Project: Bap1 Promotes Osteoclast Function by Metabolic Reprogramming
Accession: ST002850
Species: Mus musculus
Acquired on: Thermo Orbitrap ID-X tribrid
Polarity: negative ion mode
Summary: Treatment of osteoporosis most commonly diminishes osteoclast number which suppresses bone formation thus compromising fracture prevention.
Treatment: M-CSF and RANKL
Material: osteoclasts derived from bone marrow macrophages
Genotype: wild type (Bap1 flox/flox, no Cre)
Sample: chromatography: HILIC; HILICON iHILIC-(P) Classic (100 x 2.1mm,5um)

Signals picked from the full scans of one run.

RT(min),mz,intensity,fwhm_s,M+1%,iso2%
13.79,78.959,3.7e3,18,-,-
13.79,248.973,1.3e3,102,-,-
13.82,112.052,2.2e4,37,-,-
13.82,87.045,4.4e3,108,-,-
13.82,133.014,1.3e3,118,-,-
13.85,111.020,9.0e3,14,-,-
13.85,174.962,4.0e3,14,-,-
13.85,156.950,3.5e3,74,-,-
13.85,436.841,2.3e3,23,-,-
13.85,636.794,1.7e3,12,-,-
13.85,174.041,1.6e3,23,-,-
13.85,100.987,1.5e3,27,-,-
13.85,243.124,1.5e3,68,-,-
13.85,174.963,1.5e3,12,-,-
13.89,101.025,1.5e4,14,-,-
13.89,135.045,1.0e4,48,-,-
13.89,82.041,1.0e4,27,-,-
13.89,103.040,6.1e3,176,-,-
13.89,548.867,3.3e3,35,-,-
13.89,570.848,2.8e3,45,-,-
13.92,128.035,2.9e4,50,-,-
13.92,126.905,9.3e3,41,-,-
13.92,97.041,8.9e3,6,-,-
13.92,256.918,2.6e3,138,-,-
13.92,592.830,2.3e3,46,-,-
13.92,91.024,1.2e3,16,-,-
13.95,113.036,9.5e3,352,-,-
13.95,236.931,4.2e3,130,-,-
13.99,149.061,1.3e3,132,-,-
14.02,594.807,1.4e3,41,-,-
14.05,134.047,1.9e4,48,-,-
14.05,91.040,1.4e4,14,-,-
14.05,374.878,4.5e3,78,-,-
14.05,147.030,2.5e3,126,-,-
14.11,111.020,7.9e3,17,-,-
14.11,123.056,4.6e3,194,-,-
14.11,141.021,1.7e3,33,-,-
14.15,99.020,2.2e4,14,-,-
14.15,130.051,7.0e3,209,-,-
14.21,173.497,4.5e3,35,-,-
14.24,134.047,2.0e4,81,-,-
14.24,78.959,2.6e3,19,-,-
14.24,114.936,2.6e3,18,-,-
14.24,298.928,1.3e3,109,-,-
14.24,118.992,1.3e3,72,-,-
14.28,116.035,1.4e4,19,-,-
14.28,96.970,1.3e4,20,-,-
14.28,184.061,1.3e3,99,-,-
14.28,328.925,1.3e3,43,-,-
14.28,94.998,1.3e3,60,-,-
14.31,130.087,1.7e4,12,-,-
14.31,91.040,1.3e4,12,-,-
14.31,116.928,1.2e4,27,-,-
14.31,115.051,1.2e4,41,-,-
14.31,173.495,3.6e3,14,-,-
14.31,683.268,1.5e3,25,-,-
14.34,121.041,1.5e4,12,-,-
14.34,135.045,1.2e4,27,-,-
14.34,90.971,6.8e3,130,-,-
14.34,276.947,1.4e3,76,-,-
14.34,224.983,1.3e3,62,-,-
14.37,124.040,8.7e3,395,-,-
14.37,88.004,7.6e3,21,-,-
14.41,116.036,1.0e4,8,-,-
14.41,94.983,1.3e3,12,-,-
14.44,89.025,3.5e4,10,-,-
14.44,155.002,1.5e4,25,-,-
14.44,183.103,1.5e3,124,-,-
14.44,572.824,1.3e3,74,-,-
14.47,130.087,1.7e4,18,-,-
14.47,91.040,1.4e4,18,-,-
14.47,570.849,2.8e3,14,-,-
14.47,156.951,2.3e3,12,-,-
14.50,112.052,2.0e4,16,-,-
14.50,174.961,3.3e3,27,-,-
14.54,112.052,2.0e4,25,-,-
14.54,526.885,1.6e3,47,-,-
14.57,121.041,1.6e4,10,-,-
14.57,166.054,1.4e4,186,8,-
14.57,124.040,9.4e3,14,-,-
14.57,78.959,3.0e3,18,-,-
14.60,278.900,1.2e3,75,-,-
14.63,116.035,1.2e4,16,-,-
14.63,86.025,6.1e3,122,-,-
14.67,135.045,1.2e4,20,-,-
14.67,159.066,3.1e3,68,-,-
14.67,358.906,1.3e3,76,-,-
14.67,191.056,1.2e3,23,-,-
14.70,144.976,1.6e4,20,-,-
14.70,91.030,1.2e4,23,7,-
14.70,116.928,1.0e4,10,-,-
14.70,256.960,2.7e3,157,-,-
14.73,133.052,1.4e3,31,-,-
14.73,163.061,1.3e3,128,-,-
14.76,194.952,1.5e3,81,-,-
14.76,170.046,1.3e3,93,-,-
14.80,82.041,1.1e4,68,-,-
14.80,80.965,7.8e3,10,-,-
14.80,78.959,2.7e3,25,-,-
14.80,132.030,1.3e3,79,-,-
